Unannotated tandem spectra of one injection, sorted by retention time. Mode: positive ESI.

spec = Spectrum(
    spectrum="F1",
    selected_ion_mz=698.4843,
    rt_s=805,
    mz=np.array([133.0862,177.1111,309.2776,310.2799,311.2941,312.2976,313.2965,333.1887,694.6371,695.6351,696.6351,698.4843]),
    RelativeIntensity=np.array([4,5,13,12,9,8,4,4,4,5,5,100])
)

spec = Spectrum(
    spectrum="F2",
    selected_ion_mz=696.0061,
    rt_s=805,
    mz=np.array([177.1112,221.1361,289.1600,309.2774,310.2809,311.2922,312.2950,333.1876,377.2124,693.5563]),
    RelativeIntensity=np.array([15,7,6,79,21,100,18,12,14,10])
)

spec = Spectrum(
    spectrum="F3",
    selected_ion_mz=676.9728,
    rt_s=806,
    mz=np.array([133.0849,177.1108,289.1609,333.1872,377.2208,676.9722]),
    RelativeIntensity=np.array([4,3,8,7,4,100])
)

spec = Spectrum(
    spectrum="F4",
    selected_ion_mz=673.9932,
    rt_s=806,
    mz=np.array([133.0844,166.0894,177.1103,289.1641,311.2876,333.1864,334.1948,377.2125,419.2240,421.2368,443.2907]),
    RelativeIntensity=np.array([40,37,84,70,38,100,43,69,67,81,37])
)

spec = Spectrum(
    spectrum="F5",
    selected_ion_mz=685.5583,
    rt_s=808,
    mz=np.array([283.2622,284.2643,297.2784,311.2923,312.2955,682.6289,683.5377,683.6307,685.5577]),
    RelativeIntensity=np.array([4,1,1,3,1,2,1,1,100])
)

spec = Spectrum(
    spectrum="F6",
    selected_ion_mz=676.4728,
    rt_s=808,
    mz=np.array([133.0859,169.1931,177.1126,257.2480,333.1860,377.2148,421.2470,676.4733]),
    RelativeIntensity=np.array([6,4,3,4,9,5,3,100])
)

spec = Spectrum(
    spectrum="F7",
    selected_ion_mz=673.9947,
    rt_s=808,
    mz=np.array([177.1106,333.1852,377.2174,421.2437]),
    RelativeIntensity=np.array([49,93,100,52])
)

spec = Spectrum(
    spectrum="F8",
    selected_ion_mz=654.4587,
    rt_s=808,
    mz=np.array([283.2608,289.1606,333.1875,652.5267,654.4592]),
    RelativeIntensity=np.array([6,4,9,7,100])
)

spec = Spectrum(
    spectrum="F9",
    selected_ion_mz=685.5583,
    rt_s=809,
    mz=np.array([283.2623,284.2652,311.2932,312.2967,654.4636,682.6266,683.5401,683.6306,685.5579]),
    RelativeIntensity=np.array([3,1,4,1,1,1,1,1,100])
)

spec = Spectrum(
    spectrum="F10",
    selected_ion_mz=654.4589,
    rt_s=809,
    mz=np.array([289.1591,333.1884,377.2143,399.2667,419.2237,654.4593]),
    RelativeIntensity=np.array([3,6,5,2,3,100])
)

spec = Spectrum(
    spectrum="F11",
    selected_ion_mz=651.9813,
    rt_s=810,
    mz=np.array([133.0866,166.0886,177.1092,289.1614,333.1849,377.2144,378.2234]),
    RelativeIntensity=np.array([47,46,52,60,100,90,57])
)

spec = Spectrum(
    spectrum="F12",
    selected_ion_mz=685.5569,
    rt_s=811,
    mz=np.array([283.2625,284.2674,311.2924,312.2938,654.4545,682.6243,683.5475,683.6365,685.5569]),
    RelativeIntensity=np.array([15,4,16,5,2,7,5,4,100])
)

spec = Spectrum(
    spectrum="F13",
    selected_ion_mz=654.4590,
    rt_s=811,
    mz=np.array([289.1669,333.1868,377.2154,651.5243,654.4576]),
    RelativeIntensity=np.array([3,8,7,3,100])
)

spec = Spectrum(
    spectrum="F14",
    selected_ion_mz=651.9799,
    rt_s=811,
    mz=np.array([133.0905,177.1100,289.1601,333.1873,375.1964,377.2125,419.2234,421.2384,649.5316]),
    RelativeIntensity=np.array([53,51,100,69,43,98,60,44,81])
)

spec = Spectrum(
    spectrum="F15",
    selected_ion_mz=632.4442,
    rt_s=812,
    mz=np.array([133.0852,166.0878,177.1130,289.1616,333.1876,375.1921,377.2142,399.2597,632.4450]),
    RelativeIntensity=np.array([3,2,3,3,5,2,4,2,100])
)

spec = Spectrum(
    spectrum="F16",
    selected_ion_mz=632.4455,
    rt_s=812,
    mz=np.array([133.0847,177.1092,289.1622,333.1867,334.1892,371.2389,375.2028,377.2121,421.2406,443.2932,632.4454]),
    RelativeIntensity=np.array([2,2,2,6,3,2,2,3,2,2,100])
)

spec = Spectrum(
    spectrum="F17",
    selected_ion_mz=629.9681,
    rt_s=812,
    mz=np.array([133.0855,144.0772,169.1927,177.1135,188.1020,221.1383,289.1622,333.1904,375.1971,377.2138,378.2131,385.2501,399.2672,419.2248,421.2360]),
    RelativeIntensity=np.array([41,23,20,48,24,23,30,100,30,48,20,36,26,19,28])
)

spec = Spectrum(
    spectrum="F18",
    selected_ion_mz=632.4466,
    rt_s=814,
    mz=np.array([133.0847,161.1231,177.1121,213.2202,283.1727,377.2141,451.3665,632.4464]),
    RelativeIntensity=np.array([6,3,6,4,4,5,3,100])
)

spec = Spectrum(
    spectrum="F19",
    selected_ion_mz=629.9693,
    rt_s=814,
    mz=np.array([133.0871,289.1579,333.1870,375.2016,377.2115]),
    RelativeIntensity=np.array([36,49,100,44,84])
)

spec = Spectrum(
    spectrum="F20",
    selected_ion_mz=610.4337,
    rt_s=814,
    mz=np.array([282.2820,289.1650,310.3091,333.1862,377.2084,465.2649,592.5732,607.4850,608.4926,610.4335]),
    RelativeIntensity=np.array([4,2,4,4,4,3,3,6,7,100])
)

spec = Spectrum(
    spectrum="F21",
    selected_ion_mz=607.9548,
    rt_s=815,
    mz=np.array([133.0852,166.0887,177.1101,282.2779,289.1584,310.3085,333.1858,343.3351,377.2116,385.2509,419.2210,421.2409]),
    RelativeIntensity=np.array([53,25,30,36,57,24,100,30,77,25,35,25])
)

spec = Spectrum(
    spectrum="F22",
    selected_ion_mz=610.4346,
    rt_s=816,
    mz=np.array([144.0780,282.2823,283.2676,289.1627,333.1879,334.1908,371.3660,377.2134,378.2163,419.2242,607.4927,610.4338]),
    RelativeIntensity=np.array([2,3,3,4,7,2,2,6,2,2,3,100])
)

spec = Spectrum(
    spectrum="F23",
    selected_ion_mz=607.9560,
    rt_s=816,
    mz=np.array([117.0911,133.0876,144.0788,161.1141,177.1160,282.2785,289.1628,310.3092,333.1885,343.3358,375.1989,377.2143,378.2133,419.2338,421.2363,443.2909,569.3111]),
    RelativeIntensity=np.array([30,25,29,23,41,36,96,35,100,31,26,87,25,41,49,23,26])
)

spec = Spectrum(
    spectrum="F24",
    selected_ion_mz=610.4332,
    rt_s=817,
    mz=np.array([144.0779,282.2794,310.3067,325.3224,326.2987,333.1866,343.3282,371.3607,377.2155,399.2735,419.2209,610.4329]),
    RelativeIntensity=np.array([4,5,7,4,2,5,2,2,9,2,2,100])
)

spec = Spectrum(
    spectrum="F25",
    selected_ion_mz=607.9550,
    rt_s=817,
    mz=np.array([133.0856,177.1129,282.2765,289.1626,310.3094,333.1855,343.3336,354.3378,377.2129,419.2206,605.5026]),
    RelativeIntensity=np.array([71,52,100,93,51,82,56,35,97,45,39])
)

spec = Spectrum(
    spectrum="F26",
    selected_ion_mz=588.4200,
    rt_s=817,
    mz=np.array([333.1889,377.2148,421.2424,588.4185]),
    RelativeIntensity=np.array([10,10,5,100])
)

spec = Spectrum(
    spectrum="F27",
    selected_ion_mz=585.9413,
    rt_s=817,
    mz=np.array([133.0848,331.1721,333.1871,377.2124,399.2757]),
    RelativeIntensity=np.array([59,30,100,67,28])
)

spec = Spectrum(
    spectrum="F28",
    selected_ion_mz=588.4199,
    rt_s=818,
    mz=np.array([133.0846,144.0732,177.1117,289.1611,333.1901,375.1996,377.2154,378.2140,385.2571,399.2705,419.2208,421.2444,588.4199]),
    RelativeIntensity=np.array([3,2,2,5,6,2,5,2,2,2,2,2,100])
)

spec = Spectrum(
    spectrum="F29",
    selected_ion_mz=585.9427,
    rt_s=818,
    mz=np.array([133.0876,166.0871,177.1118,199.0929,289.1597,333.1862,375.1969,377.2136,378.2158,399.2758,419.2262,525.2856,569.3143]),
    RelativeIntensity=np.array([42,25,38,28,63,96,48,100,38,22,30,24,23])
)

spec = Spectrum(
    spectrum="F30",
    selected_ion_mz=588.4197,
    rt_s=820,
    mz=np.array([177.1140,289.1619,333.1884,334.1849,377.2144,588.4203]),
    RelativeIntensity=np.array([3,3,6,3,6,100])
)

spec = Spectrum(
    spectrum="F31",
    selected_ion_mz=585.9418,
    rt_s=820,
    mz=np.array([177.1140,289.1642,333.1851,377.2112,378.2137,421.2388]),
    RelativeIntensity=np.array([37,69,100,77,37,39])
)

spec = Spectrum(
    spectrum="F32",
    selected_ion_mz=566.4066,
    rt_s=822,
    mz=np.array([264.2691,289.1587,333.1861,377.2144,563.4603,564.4656,566.4063]),
    RelativeIntensity=np.array([5,6,5,8,11,10,100])
)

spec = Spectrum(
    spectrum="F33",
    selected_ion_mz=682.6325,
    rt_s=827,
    mz=np.array([283.2622,297.2737,311.2903,439.2033,495.2633,496.2687,551.3307,552.3318,553.3272,607.3907,608.3943,663.4488,664.4584,682.6306]),
    RelativeIntensity=np.array([36,23,29,34,88,43,100,33,22,59,30,42,23,17])
)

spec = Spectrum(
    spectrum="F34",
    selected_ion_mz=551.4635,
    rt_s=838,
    mz=np.array([550.6282,551.4650]),
    RelativeIntensity=np.array([3,100])
)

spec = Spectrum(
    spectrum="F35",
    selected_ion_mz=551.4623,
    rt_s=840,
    mz=np.array([548.5988,551.4623]),
    RelativeIntensity=np.array([6,100])
)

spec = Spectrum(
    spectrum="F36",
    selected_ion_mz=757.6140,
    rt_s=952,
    mz=np.array([184.0733,755.5967,757.6127]),
    RelativeIntensity=np.array([7,4,100])
)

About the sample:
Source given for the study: Homo sapiens
Mass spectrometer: maXis
Sample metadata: material: child mattress dust; health: no asthma
Project: Mattress Dust
Repository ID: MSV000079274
